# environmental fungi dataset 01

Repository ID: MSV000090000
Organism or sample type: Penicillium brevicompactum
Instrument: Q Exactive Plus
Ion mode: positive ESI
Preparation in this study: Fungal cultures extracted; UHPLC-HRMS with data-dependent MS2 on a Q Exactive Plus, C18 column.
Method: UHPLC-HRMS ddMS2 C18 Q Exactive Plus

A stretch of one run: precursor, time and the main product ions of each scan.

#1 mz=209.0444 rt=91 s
68.9978 125
95.0497 53
107.0495 39
135.0441 168
163.0389 251
165.0546 175
167.0339 67
181.0494 150
191.0338 242
209.0444 999

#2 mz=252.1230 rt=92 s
70.0659 90
119.0857 167
138.0550 66
147.0803 59
175.0752 45
180.0654 118
193.0858 212
234.1123 116
235.0964 256
252.1229 999

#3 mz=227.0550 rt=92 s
68.9978 61
86.0971 176
95.0497 31
135.0441 159
163.0389 325
165.0547 102
167.0338 98
181.0495 431
191.0338 106
209.0444 999

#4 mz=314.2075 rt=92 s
66.0750 41
70.0659 999
72.0815 173
169.1335 264
197.1285 217
215.1390 505
314.2072 386

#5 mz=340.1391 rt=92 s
85.0290 160
132.0444 165
132.0809 251
144.0809 150
160.0757 973
178.0862 999
202.0862 198
220.0970 143
322.1283 152
340.1389 178

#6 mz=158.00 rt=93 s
78.9977 166
97.0081 504
106.9923 279
125.0027 999
139.0182 52

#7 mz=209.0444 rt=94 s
68.9978 136
95.0496 52
121.0285 40
135.0441 154
163.0388 238
165.0546 184
167.0339 62
181.0495 139
191.0337 234
209.0444 999

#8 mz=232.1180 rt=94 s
56.0503 52
67.0550 215
71.0498 91
85.0653 66
87.0446 152
95.0496 206
102.0554 727
113.0600 948
120.0657 999
232.1180 71

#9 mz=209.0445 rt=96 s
68.9978 113
95.0497 52
121.0287 35
135.0441 126
163.0389 208
165.0546 173
167.0338 47
181.0495 135
191.0338 198
209.0444 999

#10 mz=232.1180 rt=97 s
56.0503 61
67.0550 177
71.0499 93
85.0654 57
87.0447 138
95.0496 171
102.0554 705
113.0600 927
120.0657 999
232.1176 64

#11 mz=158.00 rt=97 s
78.9977 170
97.0081 509
106.9923 299
125.0027 999
139.0181 51

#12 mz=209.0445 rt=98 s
68.9978 116
95.0496 48
121.0286 42
135.0441 157
163.0389 246
165.0546 190
167.0338 66
181.0495 154
191.0338 175
209.0444 999

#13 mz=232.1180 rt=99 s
57.0707 195
67.0549 183
85.0654 171
87.0446 158
95.0496 183
102.0554 756
113.0600 870
120.0657 999
130.0499 550
232.1178 140

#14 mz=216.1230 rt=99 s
67.0550 190
71.0498 331
85.0654 63
86.0606 970
95.0496 200
104.0710 479
113.0600 999
128.0708 61
198.1124 87
216.1230 294

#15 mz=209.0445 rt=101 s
68.9978 112
95.0496 54
135.0441 162
163.0388 265
165.0546 182
167.0339 65
181.0494 146
191.0337 192
203.9381 51
209.0444 999

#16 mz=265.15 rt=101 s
55.0551 63
72.0815 999
120.0809 135
166.0862 154

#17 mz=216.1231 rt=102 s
67.0550 156
71.0498 304
85.0654 57
86.0606 976
95.0496 144
104.0710 495
113.0600 999
128.0706 54
198.1122 73
216.1231 320

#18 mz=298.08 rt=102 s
70.0657 114
73.0474 294
91.0579 589
92.0574 115
226.0434 257
228.0223 97
266.9998 122
267.9990 999
282.0512 414
284.0307 644

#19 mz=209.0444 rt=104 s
68.9978 104
95.0496 47
135.0440 164
163.0388 281
165.0544 153
167.0339 48
181.0494 140
191.0336 165
203.9380 69
209.0443 999

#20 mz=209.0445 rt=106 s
68.9978 91
95.0497 47
135.0442 146
163.0388 253
165.0546 134
167.0340 41
181.0495 111
191.0339 152
203.9382 74
209.0444 999

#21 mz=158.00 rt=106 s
78.9976 153
97.0081 493
106.9923 275
125.0027 999
139.0182 44

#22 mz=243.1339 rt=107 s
69.0705 76
70.0659 33
84.0450 816
86.0970 867
129.0659 269
132.1019 426
169.1333 32
197.1283 999
225.1238 48
243.1338 167

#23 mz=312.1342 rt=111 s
68.0502 73
70.0658 69
74.0243 33
98.0605 558
100.0763 33
102.0554 42
144.0655 554
169.0759 979
312.1339 999

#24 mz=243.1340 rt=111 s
56.0503 37
84.0450 954
86.0970 999
129.0659 62
132.1019 679
141.0659 54
197.1284 716
225.1233 46
243.1340 221

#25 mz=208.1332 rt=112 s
70.0659 38
135.0805 247
145.1012 116
151.0753 112
163.0752 50
163.1116 59
165.0910 32
173.0961 78
191.1066 940
208.1332 999

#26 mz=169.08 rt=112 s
151.0390 999

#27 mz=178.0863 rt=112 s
58.0660 51
91.0547 101
115.0544 45
118.0653 55
119.0494 105
132.0445 147
132.0808 250
142.0652 77
160.0757 999
178.0864 214

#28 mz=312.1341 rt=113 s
56.0503 39
68.0503 59
70.0658 48
74.0245 35
98.0605 512
100.0758 41
102.0553 46
144.0656 586
169.0760 951
312.1340 999

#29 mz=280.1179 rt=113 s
70.0658 52
175.0753 49
215.0704 129
217.0857 126
245.0807 76
252.9795 80
253.9874 57
262.1073 999
270.9900 75
280.1179 313

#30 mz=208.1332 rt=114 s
135.0804 241
145.1011 94
151.0755 90
163.0754 51
163.1115 62
165.0912 39
173.0961 74
184.9688 39
191.1065 960
208.1331 999

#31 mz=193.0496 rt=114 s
68.9978 34
91.0547 57
119.0494 143
137.0597 79
147.0440 55
150.0311 30
165.0546 999
193.0495 322

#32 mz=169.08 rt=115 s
109.0652 42
151.0390 999

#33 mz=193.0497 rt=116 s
91.0548 53
119.0493 139
137.0598 81
147.0439 52
150.0310 38
165.0546 999
193.0496 272

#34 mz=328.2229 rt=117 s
70.0659 999
72.0816 96
86.0971 84
169.1335 236
183.1492 41
197.1286 209
211.1441 69
215.1391 275
229.1544 68
328.2231 439

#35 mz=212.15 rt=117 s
86.0971 38
120.0527 69
138.0632 45
148.0475 37
165.0547 62
166.0581 556
194.0530 999
212.1474 121

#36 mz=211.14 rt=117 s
70.0659 41
86.0971 62
119.0494 92
137.0598 69
147.0441 40
165.0547 679
193.0496 999

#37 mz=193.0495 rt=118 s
68.9978 30
91.0548 47
119.0494 127
137.0598 72
147.0440 55
150.0312 31
165.0546 999
193.0495 291

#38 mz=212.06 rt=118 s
120.0527 66
138.0632 43
148.0475 34
165.0546 62
166.0580 536
194.0530 999

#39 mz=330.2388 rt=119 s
55.0550 36
69.0706 69
70.0658 68
72.0815 564
86.0970 999
118.0864 37
185.1649 656
213.1597 763
217.1546 93
330.2385 85

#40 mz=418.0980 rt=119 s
68.9979 36
70.0659 90
135.0439 55
163.0386 144
165.0546 58
181.0494 45
191.0337 90
209.0445 999
383.0609 240
401.0710 46

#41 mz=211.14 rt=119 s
70.0659 49
86.0970 56
119.0494 85
137.0597 59
147.0440 39
165.0546 598
193.0495 999

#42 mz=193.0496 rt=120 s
91.0547 56
119.0493 138
137.0597 80
147.0439 56
150.0312 32
165.0546 999
193.0495 292

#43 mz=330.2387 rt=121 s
55.0551 70
72.0815 999
86.0971 163
171.1492 468
185.1647 81
199.1441 530
213.1597 107
231.1699 60
330.2387 80

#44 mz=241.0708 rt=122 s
135.0441 375
163.0389 806
181.0500 242
181.0756 331
191.0336 203
195.0651 726
195.0916 208
209.0445 999
223.0601 374
223.0864 624

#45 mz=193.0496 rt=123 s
68.9978 34
91.0547 49
119.0493 139
137.0597 74
147.0440 54
150.0311 31
165.0546 999
193.0495 303

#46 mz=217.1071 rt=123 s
55.0550 108
83.0497 393
89.0602 174
101.0601 168
111.0443 712
129.0547 183
155.0702 842
173.0808 999
199.0964 112
217.1069 916

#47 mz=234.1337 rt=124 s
55.0551 51
83.0498 102
89.0602 39
101.0601 51
111.0444 190
129.0548 46
155.0703 233
173.0809 333
199.0966 49
217.1071 999

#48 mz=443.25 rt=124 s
70.0659 823
72.0814 90
86.0971 169
156.1023 35
201.1234 136
215.1391 999
229.1182 36
229.1544 134
328.1834 42
443.2509 122

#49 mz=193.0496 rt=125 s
68.9979 36
91.0548 50
119.0494 129
137.0598 73
147.0439 54
150.0311 32
165.0547 999
175.0389 67
193.0496 514

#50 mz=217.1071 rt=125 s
55.0551 187
83.0498 392
89.0603 182
101.0601 168
111.0445 735
129.0547 134
155.0703 875
173.0809 999
199.0963 123
217.1071 966

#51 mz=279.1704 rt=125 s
86.0971 113
103.0547 53
120.0810 999
279.1704 117

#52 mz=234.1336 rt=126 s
55.0550 51
83.0498 101
89.0603 35
101.0601 54
111.0444 214
129.0547 51
155.0703 208
173.0809 338
199.0967 44
217.1071 999

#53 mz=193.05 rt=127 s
68.9978 32
91.0547 46
119.0494 122
137.0597 78
147.0440 48
165.0546 999
175.0390 31
193.0495 391

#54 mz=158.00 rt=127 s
78.9977 125
97.0081 471
106.9923 284
125.0027 999
139.0181 41

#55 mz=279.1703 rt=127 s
86.0970 763
103.0545 44
120.0810 999
132.1017 33
149.0231 46
166.0862 98
233.1655 31
279.1701 191

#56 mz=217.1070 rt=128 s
55.0551 181
83.0497 356
89.0602 157
101.0601 163
111.0444 676
129.0547 167
155.0702 898
173.0808 999
199.0965 124
217.1070 905

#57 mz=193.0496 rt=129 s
68.9978 32
91.0547 62
119.0493 126
137.0596 73
147.0441 50
150.0310 30
165.0546 999
193.0494 344

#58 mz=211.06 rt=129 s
70.0658 196
86.0970 242
98.0604 98
119.0493 80
137.0596 72
147.0442 38
165.0545 634
193.0494 999

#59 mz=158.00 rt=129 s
78.9976 126
97.0080 448
106.9923 269
125.0026 999
139.0179 50

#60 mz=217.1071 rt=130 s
55.0551 151
83.0497 357
89.0602 158
101.0601 161
111.0443 622
129.0546 199
155.0701 831
173.0808 999
199.0963 114
217.1069 997

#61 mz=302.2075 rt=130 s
70.0658 34
86.0970 999
132.1019 151
143.1179 595
171.1127 393
189.1230 100
302.2075 63

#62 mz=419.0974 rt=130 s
70.0660 122
72.0814 241
165.0548 103
193.0495 238
201.0543 65
209.0447 69
211.0603 75
299.0547 123
313.0696 125
341.0655 999

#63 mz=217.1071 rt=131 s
55.0551 162
83.0498 324
89.0602 162
101.0601 152
111.0444 599
129.0547 212
155.0702 835
173.0808 950
199.0964 114
217.1069 999

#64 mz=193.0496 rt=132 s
91.0547 56
119.0493 130
137.0597 74
147.0439 48
165.0546 999
193.0494 398

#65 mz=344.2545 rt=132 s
69.0706 49
70.0659 55
72.0815 374
86.0970 999
185.1647 499
199.1800 142
213.1596 509
227.1753 176
245.1864 49
344.2521 97

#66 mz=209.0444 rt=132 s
68.9978 97
95.0496 47
135.0441 126
163.0388 218
165.0545 156
167.0337 52
181.0494 98
191.0337 163
203.9381 37
209.0443 999

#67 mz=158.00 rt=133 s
78.9977 139
97.0080 487
106.9923 272
125.0027 999
139.0181 44

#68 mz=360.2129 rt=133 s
70.0659 205
73.0291 37
86.0970 704
88.0399 38
132.1019 86
141.1022 45
183.1129 43
201.1232 999
229.1180 661
360.2142 44

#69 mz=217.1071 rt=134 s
55.0550 198
83.0497 353
89.0602 165
101.0600 178
111.0443 641
129.0547 213
155.0701 906
173.0807 933
199.0962 127
217.1068 999

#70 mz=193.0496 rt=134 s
68.9977 32
91.0548 57
119.0493 147
137.0596 78
147.0441 49
150.0311 30
165.0545 999
193.0494 424

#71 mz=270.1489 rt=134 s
70.0656 30
79.0549 144
103.0546 333
107.0495 159
122.0965 336
131.0492 178
149.0596 40
270.1487 999

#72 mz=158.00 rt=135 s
78.9976 158
97.0080 491
106.9922 286
125.0026 999
139.0179 40

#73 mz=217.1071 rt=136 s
55.0550 175
83.0497 322
89.0603 157
101.0600 144
111.0443 533
129.0547 170
155.0701 759
173.0807 991
199.0962 105
217.1066 999

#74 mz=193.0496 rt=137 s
68.9979 41
91.0547 59
119.0493 132
137.0596 88
147.0443 45
150.0312 33
165.0546 999
193.0495 464

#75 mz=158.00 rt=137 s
78.9976 145
97.0080 469
106.9923 281
125.0027 999
139.0181 40

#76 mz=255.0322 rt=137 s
137.0233 92
165.0181 238
179.0340 383
207.0287 999
255.0319 737

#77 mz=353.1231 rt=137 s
71.0498 61
85.0654 59
99.0445 240
120.0810 82
193.0495 68
219.0651 999
223.0601 230
271.0965 269
317.1000 65
335.1124 277

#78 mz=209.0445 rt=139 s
68.9978 124
95.0497 43
135.0440 122
163.0389 220
165.0546 165
167.0339 42
181.0494 116
191.0338 172
203.9384 54
209.0444 999

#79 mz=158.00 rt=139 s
78.9977 139
97.0080 489
106.9923 287
125.0027 999
139.0179 39

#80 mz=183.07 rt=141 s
81.0705 31
109.0650 34
113.9639 112
131.9742 47
159.9691 35
165.0546 999

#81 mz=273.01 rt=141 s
123.1170 30
175.0389 249
193.0495 999
273.0059 268

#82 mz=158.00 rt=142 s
78.9976 142
97.0080 479
106.9923 266
125.0026 999
139.0181 43

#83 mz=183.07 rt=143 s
56.9430 36
72.9378 43
81.0705 31
98.9846 129
113.9639 222
127.0156 41
131.9743 116
141.9585 46
159.9690 75
165.0546 999

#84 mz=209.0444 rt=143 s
68.9978 82
107.0495 45
135.0441 150
163.0389 254
165.0546 98
167.0338 46
181.0495 135
191.0338 137
203.9385 66
209.0444 999

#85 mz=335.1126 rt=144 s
85.0655 267
99.0445 249
193.0499 172
205.0497 162
219.0651 999
223.0599 732
271.0966 764
299.0915 162
317.1011 324
335.1107 526

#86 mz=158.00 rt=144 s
78.9976 154
97.0081 492
106.9923 271
125.0027 999
139.0181 47

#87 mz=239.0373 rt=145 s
107.0498 50
121.0286 52
135.0440 217
163.0388 573
164.0468 80
177.0181 246
191.0335 101
192.0416 999
211.0422 657
239.0370 399

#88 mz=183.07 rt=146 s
56.9430 56
72.9378 70
90.9482 47
98.9846 256
113.9640 342
127.0156 114
131.9743 162
141.9586 81
159.9690 116
165.0546 999

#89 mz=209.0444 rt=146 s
68.9979 76
95.0497 42
135.0441 141
163.0389 219
165.0545 132
167.0337 37
181.0497 120
191.0339 228
203.9384 115
209.0445 999

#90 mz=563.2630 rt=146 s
236.0555 396
293.1259 999
563.2627 361

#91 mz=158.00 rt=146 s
78.9977 158
97.0081 489
106.9923 268
125.0027 999
139.0182 42

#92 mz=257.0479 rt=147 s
135.0439 87
163.0392 261
164.0471 44
177.0175 114
191.0339 47
192.0417 500
211.0423 414
239.0373 999

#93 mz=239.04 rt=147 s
66.0055 48
121.0286 51
135.0441 193
163.0390 511
164.0468 98
177.0182 232
191.0340 71
192.0417 999
211.0425 658
239.0374 469

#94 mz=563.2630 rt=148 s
65.9945 60
70.0659 35
236.0555 337
293.1260 999
563.2632 368

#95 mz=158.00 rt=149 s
78.9977 160
97.0081 516
106.9924 275
125.0027 999
139.0183 50

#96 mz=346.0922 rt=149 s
120.0447 421
138.0551 386
163.0387 193
165.0547 227
209.0446 536
240.0658 153
285.0629 262
286.0717 230
328.0816 999
346.0922 642

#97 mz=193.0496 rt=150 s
68.9978 33
91.0548 54
119.0494 143
137.0598 82
147.0441 59
150.0312 33
165.0547 999
193.0496 290

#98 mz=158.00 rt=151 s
78.9977 141
97.0081 482
106.9924 255
125.0027 999
139.0182 42

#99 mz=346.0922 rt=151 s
66.9944 157
120.0447 317
138.0549 366
163.0393 156
165.0549 222
209.0444 456
285.0635 223
286.0708 199
328.0814 999
346.0927 568

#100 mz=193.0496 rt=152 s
91.0549 48
119.0494 139
137.0598 75
147.0442 59
165.0548 999
193.0497 305
